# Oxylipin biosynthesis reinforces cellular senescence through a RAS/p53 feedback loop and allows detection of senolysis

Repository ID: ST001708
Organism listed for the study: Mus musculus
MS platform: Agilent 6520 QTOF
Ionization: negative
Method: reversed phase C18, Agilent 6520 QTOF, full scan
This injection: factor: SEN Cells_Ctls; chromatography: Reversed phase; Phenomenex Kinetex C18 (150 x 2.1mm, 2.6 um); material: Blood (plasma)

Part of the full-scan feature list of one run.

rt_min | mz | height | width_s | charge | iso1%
0.63 | 197.963 | 2.5e3 | 12 | - | -
0.97 | 217.003 | 1.5e4 | 8 | 1 | 8
1.00 | 154.974 | 2.3e4 | 11 | 1 | 4
1.00 | 110.984 | 5.6e3 | 10 | - | -
1.02 | 141.017 | 3.1e4 | 4 | 1 | 3
1.02 | 194.988 | 9.7e3 | 5 | - | -
1.02 | 101.002 | 3.4e3 | 6 | - | -
1.05 | 89.025 | 3.8e3 | 7 | - | -
1.07 | 384.936 | 4.5e3 | 9 | - | -
1.07 | 520.911 | 4.0e3 | 8 | - | -
1.07 | 226.978 | 2.5e3 | 9 | - | -
1.07 | 224.999 | 2.5e3 | 7 | - | -
1.16 | 170.944 | 2.6e3 | 27 | - | -
1.21 | 197.963 | 4.1e3 | 32 | - | -
1.44 | 1035.994 | 5.4e3 | 18 | - | -
1.58 | 1035.992 | 5.7e3 | 10 | - | -
2.13 | 1033.988 | 1.3e5 | 27 | - | -
2.23 | 1035.992 | 5.3e3 | 5 | - | -
2.28 | 284.268 | 2.6e3 | 104 | - | -
2.59 | 384.935 | 3.2e3 | 46 | - | -
4.00 | 1033.988 | 1.3e5 | 7 | - | -
4.56 | 121.030 | 1.2e4 | 17 | 1 | 10
4.57 | 92.026 | 6.2e3 | 26 | - | -
5.18 | 1035.992 | 5.2e3 | 8 | - | -
6.32 | 1034.991 | 2.9e4 | 9 | - | -
6.48 | 194.989 | 2.7e3 | 9 | - | -
7.08 | 1033.988 | 1.3e5 | 9 | - | -
7.42 | 204.970 | 4.8e3 | 618 | - | -
7.54 | 217.003 | 6.6e3 | 10 | - | -
7.59 | 1034.991 | 2.7e4 | 18 | - | -
7.86 | 1035.992 | 5.1e3 | 9 | - | -
8.19 | 194.988 | 2.7e3 | 120 | - | -
8.85 | 135.045 | 3.9e3 | 7 | - | -
9.20 | 138.020 | 4.2e3 | 6 | - | -
9.35 | 115.076 | 2.7e3 | 8 | - | -
9.40 | 217.003 | 6.5e3 | 15 | - | -
9.61 | 230.986 | 7.0e3 | 4 | - | -
10.11 | 520.910 | 6.4e3 | 172 | - | -
10.42 | 1035.992 | 5.1e3 | 9 | - | -
10.65 | 170.944 | 3.2e3 | 6 | - | -
10.67 | 1034.991 | 2.8e4 | 10 | - | -
10.82 | 280.984 | 2.6e3 | 6 | - | -
10.89 | 298.943 | 5.2e3 | 8 | - | -
11.02 | 1035.991 | 5.8e3 | 29 | - | -
11.17 | 384.935 | 4.2e3 | 12 | - | -
11.56 | 197.963 | 3.8e3 | 118 | - | -
11.73 | 1033.988 | 1.3e5 | 12 | 1 | 23
11.73 | 329.176 | 6.9e3 | 9 | 1 | 25
12.13 | 194.988 | 3.1e3 | 73 | - | -
12.59 | 1033.988 | 1.5e5 | 28 | - | -
12.74 | 746.624 | 3.3e3 | 27 | - | -
12.79 | 744.625 | 2.0e4 | 27 | - | -
12.79 | 1035.991 | 5.7e3 | 9 | - | -
12.79 | 858.618 | 3.1e3 | 39 | 1 | 59
12.79 | 773.633 | 3.1e3 | 36 | 1 | 66
12.79 | 597.528 | 2.6e3 | 42 | - | -
12.81 | 536.504 | 6.2e3 | 24 | - | -
12.81 | 766.539 | 5.5e3 | 58 | - | -
12.82 | 489.325 | 5.2e3 | 22 | - | -
12.82 | 727.590 | 5.0e3 | 39 | 1 | 62
12.84 | 743.622 | 2.9e4 | 27 | - | -
12.84 | 722.513 | 1.2e4 | 44 | 1 | 47
12.84 | 650.497 | 9.5e3 | 42 | - | -
12.84 | 745.625 | 8.4e3 | 28 | - | -
12.84 | 857.614 | 5.5e3 | 39 | - | -
12.84 | 822.439 | 4.5e3 | 33 | - | -
12.84 | 701.593 | 3.6e3 | 33 | - | -
12.87 | 750.540 | 4.3e3 | 52 | 1 | 38
12.89 | 748.528 | 1.6e4 | 56 | - | -
12.89 | 596.525 | 6.9e3 | 36 | - | -
12.89 | 651.501 | 3.9e3 | 39 | - | -
12.89 | 447.134 | 3.4e3 | 10 | 1 | 26
12.91 | 641.572 | 3.7e3 | 24 | - | -
12.92 | 303.232 | 6.0e3 | 15 | - | -
12.94 | 749.532 | 8.0e3 | 55 | - | -
12.94 | 407.171 | 3.6e3 | 24 | - | -
12.94 | 767.543 | 3.0e3 | 57 | - | -
12.97 | 221.154 | 4.4e3 | 14 | - | -
12.99 | 293.176 | 5.2e3 | 18 | - | -
13.04 | 406.185 | 2.4e3 | 21 | - | -
13.09 | 394.976 | 4.0e3 | 9 | - | -
13.11 | 330.979 | 5.1e3 | 16 | - | -
13.16 | 186.103 | 8.4e3 | 12 | - | -
13.19 | 313.145 | 3.7e3 | 23 | - | -
13.19 | 774.545 | 3.2e3 | 61 | - | -
13.26 | 716.524 | 2.4e3 | 67 | 1 | 48
13.34 | 298.943 | 1.3e4 | 19 | 1 | 8
13.66 | 380.977 | 5.1e3 | 10 | - | -
13.70 | 444.974 | 3.8e3 | 9 | - | -
13.75 | 293.175 | 2.7e3 | 13 | - | -
13.90 | 1035.994 | 5.9e3 | 6 | - | -
13.92 | 236.106 | 7.7e3 | 7 | - | -
13.93 | 221.154 | 8.1e3 | 7 | 1 | 17
13.93 | 220.146 | 3.7e3 | 8 | - | -
13.95 | 293.176 | 1.5e4 | 6 | 1 | 24
13.95 | 407.169 | 5.8e3 | 12 | - | -
13.98 | 204.970 | 2.9e3 | 92 | - | -
14.00 | 213.149 | 4.6e3 | 13 | - | -
14.10 | 248.960 | 2.3e4 | 85 | - | -
14.10 | 520.910 | 4.0e3 | 23 | - | -
14.25 | 395.244 | 6.9e3 | 21 | - | -
14.35 | 509.237 | 5.3e3 | 21 | 1 | 30
14.39 | 197.963 | 3.3e3 | 18 | - | -
14.42 | 430.974 | 3.0e3 | 8 | - | -
14.44 | 170.944 | 2.7e3 | 39 | - | -
14.47 | 219.103 | 1.0e4 | 20 | - | -
14.49 | 277.060 | 2.8e3 | 17 | - | -
14.51 | 255.079 | 2.3e4 | 6 | 1 | 15
14.54 | 175.113 | 8.3e3 | 16 | 1 | 13
14.56 | 257.077 | 7.6e3 | 8 | - | -
14.57 | 154.064 | 2.8e3 | 20 | - | -
14.61 | 239.129 | 9.6e3 | 18 | - | -
14.61 | 211.133 | 4.9e3 | 12 | - | -
14.66 | 384.935 | 4.8e3 | 15 | - | -
14.71 | 445.199 | 4.2e3 | 12 | - | -
14.72 | 195.139 | 7.3e3 | 21 | 1 | 17
14.81 | 157.123 | 1.6e4 | 16 | - | -
14.81 | 416.022 | 1.3e4 | 24 | - | -
14.86 | 499.172 | 7.6e3 | 21 | - | -
15.01 | 475.224 | 5.0e3 | 21 | - | -
15.01 | 226.978 | 3.5e3 | 17 | - | -
15.03 | 265.148 | 2.3e4 | 6 | 1 | 11
15.04 | 96.960 | 6.7e3 | 7 | - | -
15.06 | 473.218 | 7.0e4 | 21 | 1 | 28
15.16 | 185.190 | 3.9e4 | 11 | 1 | 14
15.16 | 229.180 | 1.7e4 | 7 | - | -
15.16 | 257.175 | 1.6e4 | 9 | - | -
15.16 | 537.339 | 3.6e3 | 7 | 1 | 25
15.16 | 339.182 | 3.2e3 | 10 | - | -
15.16 | 393.151 | 2.7e3 | 12 | - | -
15.18 | 183.175 | 6.2e4 | 13 | 1 | 12
15.18 | 181.158 | 2.5e3 | 7 | - | -
15.20 | 393.371 | 4.5e3 | 9 | - | -
15.20 | 83.012 | 2.7e3 | 19 | - | -
15.20 | 227.178 | 2.5e3 | 24 | - | -
15.21 | 171.138 | 3.3e3 | 17 | - | -
15.23 | 267.194 | 3.9e3 | 19 | - | -
15.25 | 205.159 | 2.9e3 | 18 | - | -
15.26 | 620.168 | 2.7e3 | 24 | - | -
15.31 | 249.150 | 7.0e3 | 18 | - | -
15.31 | 230.183 | 2.4e3 | 9 | - | -
15.35 | 80.966 | 2.3e4 | 9 | - | -
15.36 | 321.174 | 3.5e4 | 6 | 1 | 16
15.42 | 501.279 | 3.0e3 | 8 | - | -
15.45 | 303.233 | 7.8e3 | 4 | 1 | 19
15.47 | 500.277 | 6.7e3 | 4 | - | -
15.47 | 524.278 | 5.2e3 | 6 | - | -
15.57 | 229.179 | 3.3e3 | 6 | - | -
15.57 | 279.197 | 3.3e3 | 17 | - | -
15.67 | 321.171 | 2.6e3 | 7 | - | -
15.70 | 309.175 | 1.2e4 | 7 | 1 | 18
15.72 | 407.264 | 3.4e3 | 11 | - | -
15.72 | 217.002 | 2.9e3 | 25 | - | -
15.72 | 371.327 | 2.4e3 | 15 | - | -
15.79 | 337.203 | 5.2e3 | 26 | 1 | 20
15.84 | 384.935 | 3.3e3 | 17 | - | -
15.84 | 177.096 | 3.2e3 | 19 | - | -
15.87 | 171.138 | 5.4e3 | 19 | - | -
15.87 | 311.169 | 3.1e3 | 32 | - | -
15.87 | 277.181 | 3.1e3 | 22 | - | -
15.90 | 293.212 | 3.1e3 | 21 | - | -
15.97 | 353.200 | 1.5e4 | 6 | 1 | 21
16.07 | 534.206 | 2.6e3 | 24 | - | -
16.07 | 217.001 | 2.6e3 | 10 | - | -
16.11 | 397.226 | 2.5e4 | 7 | 1 | 24
16.12 | 528.272 | 3.4e3 | 5 | - | -
16.12 | 552.276 | 2.7e3 | 6 | - | -
16.12 | 257.170 | 2.5e3 | 8 | - | -
16.16 | 480.308 | 3.1e3 | 9 | 1 | 44
16.16 | 281.248 | 2.8e3 | 23 | - | -
16.17 | 554.344 | 3.7e3 | 6 | - | -
16.19 | 441.253 | 2.2e4 | 6 | 1 | 23
16.24 | 485.279 | 1.1e4 | 6 | 1 | 32
16.27 | 313.181 | 4.6e4 | 18 | 1 | 24
16.27 | 529.304 | 4.1e3 | 6 | 1 | 20
16.27 | 395.186 | 3.4e3 | 18 | 1 | 29
16.43 | 271.226 | 2.8e3 | 37 | - | -
16.43 | 384.934 | 2.5e3 | 4 | - | -
16.44 | 436.283 | 8.9e3 | 7 | 1 | 25
16.48 | 185.187 | 2.5e3 | 10 | - | -
16.51 | 293.180 | 9.9e3 | 8 | 1 | 19
16.51 | 96.960 | 2.7e3 | 12 | - | -
16.54 | 327.198 | 2.5e3 | 12 | - | -
16.63 | 1034.990 | 3.7e4 | 8 | 1 | 19
16.69 | 275.165 | 8.3e3 | 25 | 1 | 26
16.80 | 462.299 | 3.3e3 | 9 | 1 | 30
16.81 | 281.246 | 3.8e3 | 23 | - | -
16.83 | 325.238 | 1.1e4 | 8 | 1 | 24
17.08 | 234.158 | 1.7e4 | 21 | - | -
17.08 | 269.212 | 4.8e3 | 38 | - | -
17.10 | 247.170 | 7.0e3 | 23 | - | -
17.13 | 233.154 | 9.3e4 | 21 | - | -
17.13 | 136.992 | 4.5e3 | 7 | - | -
17.13 | 221.154 | 4.3e3 | 9 | 1 | 17
17.18 | 381.231 | 2.7e3 | 11 | - | -
17.22 | 337.206 | 5.6e3 | 8 | 1 | 20
17.33 | 275.165 | 3.9e3 | 22 | - | -
17.35 | 297.243 | 3.7e3 | 34 | 1 | 22
17.38 | 502.150 | 2.9e3 | 27 | - | -
17.40 | 388.155 | 5.9e3 | 22 | - | -
17.49 | 431.301 | 5.2e3 | 31 | - | -
17.49 | 339.252 | 4.6e3 | 9 | - | -
17.49 | 480.310 | 3.4e3 | 7 | 1 | 46
17.50 | 381.233 | 7.0e3 | 7 | - | -
17.59 | 384.935 | 2.7e3 | 11 | - | -
17.64 | 226.978 | 4.1e3 | 8 | - | -
17.65 | 425.258 | 9.4e3 | 6 | 1 | 25
17.69 | 399.321 | 4.2e3 | 42 | 1 | 32
17.69 | 582.377 | 3.4e3 | 6 | - | -
17.70 | 508.341 | 2.4e3 | 9 | - | -
17.74 | 469.285 | 7.1e3 | 8 | 1 | 30
17.74 | 384.935 | 2.9e3 | 6 | - | -
17.77 | 513.310 | 4.2e3 | 7 | 1 | 26
17.79 | 1035.994 | 7.1e3 | 6 | - | -
18.01 | 464.314 | 5.3e3 | 9 | 1 | 42
18.04 | 199.170 | 2.9e4 | 9 | 1 | 16
18.14 | 205.159 | 7.7e3 | 23 | 1 | 18
18.18 | 473.282 | 6.4e3 | 9 | 1 | 34
18.19 | 299.255 | 6.4e3 | 22 | - | -
18.19 | 295.227 | 2.7e3 | 27 | - | -
18.31 | 250.145 | 8.5e3 | 26 | - | -
18.34 | 305.176 | 2.9e3 | 25 | - | -
18.34 | 430.296 | 2.6e3 | 27 | - | -
18.34 | 391.304 | 2.5e3 | 15 | - | -
18.40 | 384.934 | 3.0e3 | 5 | - | -
18.43 | 225.222 | 7.8e3 | 18 | - | -
18.45 | 271.228 | 1.7e4 | 14 | 1 | 17
18.45 | 297.187 | 4.9e3 | 29 | - | -
18.50 | 249.185 | 2.8e3 | 10 | - | -
18.51 | 299.202 | 4.1e4 | 23 | 1 | 23
18.77 | 311.254 | 3.3e3 | 9 | - | -
18.80 | 194.988 | 2.5e3 | 9 | - | -
18.82 | 297.243 | 1.3e4 | 33 | 1 | 21
18.92 | 312.207 | 2.6e3 | 22 | - | -
19.02 | 313.217 | 3.0e4 | 25 | 1 | 25
19.05 | 311.203 | 9.7e3 | 25 | - | -
19.05 | 226.978 | 4.5e3 | 22 | - | -
19.07 | 213.182 | 3.1e3 | 29 | - | -
19.14 | 99.009 | 4.0e3 | 10 | - | -
19.15 | 285.206 | 4.3e3 | 9 | - | -
19.15 | 120.039 | 2.4e3 | 23 | - | -
19.22 | 299.201 | 2.4e3 | 10 | - | -
19.25 | 437.293 | 2.5e3 | 18 | - | -
19.41 | 1033.988 | 1.8e5 | 10 | - | -
19.46 | 301.217 | 2.0e4 | 38 | 1 | 24
19.51 | 384.936 | 2.5e3 | 13 | - | -
19.51 | 309.187 | 2.4e3 | 23 | - | -
19.71 | 251.202 | 6.7e3 | 17 | 1 | 20
19.96 | 799.009 | 4.7e3 | 31 | - | -
20.10 | 415.321 | 4.3e3 | 28 | 1 | 40
20.11 | 1034.991 | 4.1e4 | 27 | - | -
20.11 | 227.201 | 3.3e4 | 27 | - | -
20.16 | 228.205 | 5.7e3 | 27 | - | -
20.26 | 226.978 | 5.3e3 | 16 | - | -
20.31 | 186.103 | 2.7e3 | 22 | - | -
20.36 | 409.331 | 4.6e3 | 13 | 1 | 25
20.36 | 328.234 | 3.2e3 | 6 | - | -
20.62 | 327.233 | 1.9e4 | 26 | 1 | 25
20.62 | 375.276 | 3.8e3 | 17 | - | -
20.67 | 365.248 | 3.3e3 | 30 | - | -
20.72 | 253.217 | 2.3e4 | 27 | - | -
20.77 | 389.291 | 2.5e5 | 36 | 1 | 24
20.77 | 254.220 | 4.4e3 | 32 | - | -
20.77 | 746.512 | 4.4e3 | 186 | - | -
20.77 | 299.258 | 4.0e3 | 18 | 1 | 23
20.82 | 384.934 | 4.2e3 | 8 | - | -
20.82 | 520.909 | 2.7e3 | 21 | - | -
20.87 | 391.296 | 1.0e4 | 25 | - | -
20.92 | 691.399 | 2.4e3 | 33 | - | -
20.95 | 657.427 | 3.5e3 | 32 | 1 | 29
20.97 | 655.421 | 2.8e4 | 32 | - | -
20.97 | 770.419 | 7.2e3 | 22 | - | -
20.97 | 304.236 | 5.1e3 | 28 | - | -
21.02 | 656.425 | 1.2e4 | 31 | - | -
21.07 | 303.233 | 2.2e4 | 27 | - | -
21.07 | 769.415 | 1.5e4 | 10 | - | -
21.07 | 771.429 | 2.8e3 | 42 | - | -
21.12 | 226.978 | 5.1e3 | 21 | - | -
21.22 | 653.405 | 3.4e3 | 48 | 1 | 47
21.24 | 1035.993 | 7.3e3 | 18 | - | -
21.27 | 650.496 | 3.0e3 | 342 | - | -
21.43 | 415.306 | 8.1e3 | 16 | - | -
21.43 | 329.247 | 3.4e3 | 25 | - | -
21.43 | 242.221 | 2.8e3 | 38 | - | -
21.48 | 279.232 | 1.1e4 | 33 | 1 | 23
21.53 | 226.978 | 5.8e3 | 9 | - | -
21.58 | 241.217 | 1.4e4 | 36 | - | -
21.73 | 491.356 | 2.5e3 | 16 | - | -
21.83 | 696.315 | 3.8e4 | 36 | 1 | 27
21.88 | 695.312 | 1.0e5 | 36 | - | -
21.93 | 671.268 | 3.1e3 | 21 | - | -
21.98 | 1033.988 | 1.9e5 | 9 | 1 | 22
21.98 | 267.232 | 7.5e3 | 36 | - | -
22.03 | 186.103 | 2.5e3 | 13 | - | -
22.23 | 389.301 | 5.2e3 | 27 | - | -
22.28 | 404.309 | 3.9e3 | 27 | - | -
22.33 | 403.306 | 1.5e4 | 27 | - | -
22.33 | 355.262 | 5.0e3 | 23 | - | -
22.33 | 822.441 | 2.6e3 | 30 | - | -
22.35 | 536.504 | 8.3e3 | 32 | 1 | 43
22.39 | 373.296 | 5.0e4 | 30 | - | -
22.39 | 596.526 | 8.2e3 | 48 | - | -
22.44 | 374.299 | 1.2e4 | 30 | - | -
22.44 | 199.169 | 2.8e3 | 24 | - | -
22.45 | 141.053 | 2.8e3 | 78 | - | -
22.49 | 285.031 | 2.6e3 | 106 | - | -
22.50 | 297.229 | 3.1e3 | 11 | - | -
22.59 | 305.248 | 1.2e4 | 42 | 1 | 25
22.59 | 569.513 | 5.4e3 | 21 | - | -
22.59 | 774.542 | 4.6e3 | 178 | - | -
22.59 | 338.240 | 4.5e3 | 11 | - | -
22.59 | 594.508 | 2.8e3 | 52 | - | -
22.60 | 381.229 | 2.2e4 | 36 | - | -
22.64 | 772.529 | 4.3e3 | 107 | 1 | 67
22.64 | 792.567 | 3.2e3 | 57 | - | -
22.64 | 639.455 | 2.5e3 | 7 | - | -
22.65 | 534.478 | 5.4e3 | 18 | - | -
22.65 | 775.545 | 2.7e3 | 63 | - | -
22.65 | 792.743 | 2.5e3 | 33 | - | -
22.65 | 641.570 | 2.5e3 | 39 | - | -
22.67 | 750.541 | 4.1e3 | 105 | 1 | 58
22.69 | 441.250 | 1.4e4 | 42 | - | -
22.69 | 399.311 | 1.0e4 | 42 | - | -
22.69 | 638.472 | 4.5e3 | 33 | - | -
22.69 | 595.516 | 3.5e3 | 11 | - | -
22.69 | 257.171 | 2.5e3 | 32 | - | -
22.70 | 383.230 | 3.3e3 | 37 | - | -
22.72 | 382.231 | 7.7e3 | 38 | - | -
22.72 | 83.050 | 3.1e3 | 142 | - | -
22.74 | 226.978 | 7.3e3 | 25 | - | -
22.74 | 442.252 | 4.6e3 | 42 | - | -
22.74 | 963.583 | 3.4e3 | 30 | 1 | 67
22.74 | 776.556 | 2.5e3 | 56 | - | -
22.76 | 204.970 | 4.3e3 | 74 | - | -
22.76 | 745.621 | 3.4e3 | 75 | - | -
22.79 | 637.468 | 9.6e3 | 11 | - | -
22.79 | 511.470 | 5.3e3 | 27 | - | -
22.79 | 639.462 | 2.9e3 | 9 | - | -
22.79 | 400.316 | 2.7e3 | 24 | - | -
22.82 | 297.225 | 5.6e3 | 38 | - | -
22.84 | 337.236 | 2.2e4 | 33 | - | -
22.89 | 255.233 | 7.7e5 | 38 | 1 | 17
22.89 | 533.454 | 1.4e4 | 31 | 1 | 42
22.89 | 384.934 | 8.0e3 | 15 | - | -
22.89 | 331.264 | 7.2e3 | 34 | - | -
22.89 | 765.545 | 3.3e3 | 67 | - | -
22.89 | 751.547 | 2.4e3 | 25 | - | -
22.91 | 381.335 | 4.8e3 | 15 | - | -
22.94 | 338.239 | 4.6e3 | 24 | - | -
22.94 | 419.235 | 2.7e3 | 19 | - | -
22.99 | 391.208 | 6.3e3 | 17 | 1 | 23
22.99 | 841.578 | 2.8e3 | 12 | - | -
22.99 | 213.148 | 2.6e3 | 48 | - | -
23.08 | 744.609 | 3.8e3 | 18 | - | -
23.09 | 613.541 | 5.1e4 | 21 | 1 | 41
23.09 | 559.469 | 3.8e3 | 20 | - | -
23.11 | 154.973 | 2.3e4 | 100 | - | -
23.14 | 248.960 | 3.4e4 | 70 | - | -
23.14 | 764.543 | 5.9e3 | 79 | - | -
23.23 | 110.984 | 6.4e3 | 91 | - | -
23.24 | 1035.992 | 7.3e3 | 18 | - | -
23.36 | 282.252 | 3.3e4 | 39 | - | -
23.40 | 640.560 | 7.2e3 | 33 | - | -
23.40 | 363.252 | 7.1e3 | 24 | - | -
23.41 | 281.248 | 1.7e5 | 38 | - | -
23.41 | 269.244 | 2.4e3 | 13 | - | -
23.45 | 639.555 | 1.6e4 | 33 | - | -
23.45 | 384.934 | 4.4e3 | 6 | - | -
23.46 | 690.508 | 4.7e3 | 112 | 1 | 52
23.51 | 199.168 | 2.7e3 | 20 | - | -
23.55 | 403.307 | 1.3e4 | 30 | - | -
23.55 | 395.277 | 7.7e3 | 52 | - | -
23.60 | 393.277 | 1.9e4 | 45 | - | -
23.60 | 404.310 | 3.7e3 | 58 | - | -
23.60 | 185.190 | 3.6e3 | 29 | - | -
23.65 | 394.281 | 4.9e3 | 48 | - | -
23.65 | 377.303 | 2.5e3 | 6 | - | -
23.66 | 141.051 | 2.8e3 | 31 | - | -
23.70 | 723.588 | 6.5e3 | 34 | 1 | 44
23.70 | 519.313 | 3.7e3 | 38 | - | -
23.75 | 417.321 | 1.8e6 | 26 | 1 | 25
23.80 | 420.331 | 1.1e4 | 48 | - | -
23.80 | 213.148 | 2.6e3 | 39 | - | -
23.85 | 419.328 | 7.5e4 | 28 | - | -
23.85 | 384.934 | 3.7e3 | 8 | - | -
23.87 | 1035.991 | 7.4e3 | 13 | - | -
23.92 | 199.167 | 3.5e3 | 20 | - | -
23.97 | 141.090 | 2.9e3 | 91 | - | -
24.10 | 473.290 | 2.6e3 | 38 | - | -
24.12 | 307.263 | 3.1e3 | 43 | - | -
24.12 | 297.270 | 2.5e3 | 16 | - | -
24.19 | 768.545 | 2.4e3 | 112 | - | -
24.24 | 141.017 | 8.5e3 | 141 | 1 | 8
24.29 | 766.539 | 1.4e4 | 76 | - | -
24.30 | 1033.988 | 2.1e5 | 9 | - | -
24.30 | 270.251 | 4.8e3 | 52 | - | -
24.35 | 555.326 | 5.3e3 | 42 | - | -
24.37 | 767.542 | 6.6e3 | 114 | - | -
24.41 | 711.290 | 5.7e3 | 39 | - | -
24.41 | 557.322 | 3.6e3 | 30 | - | -
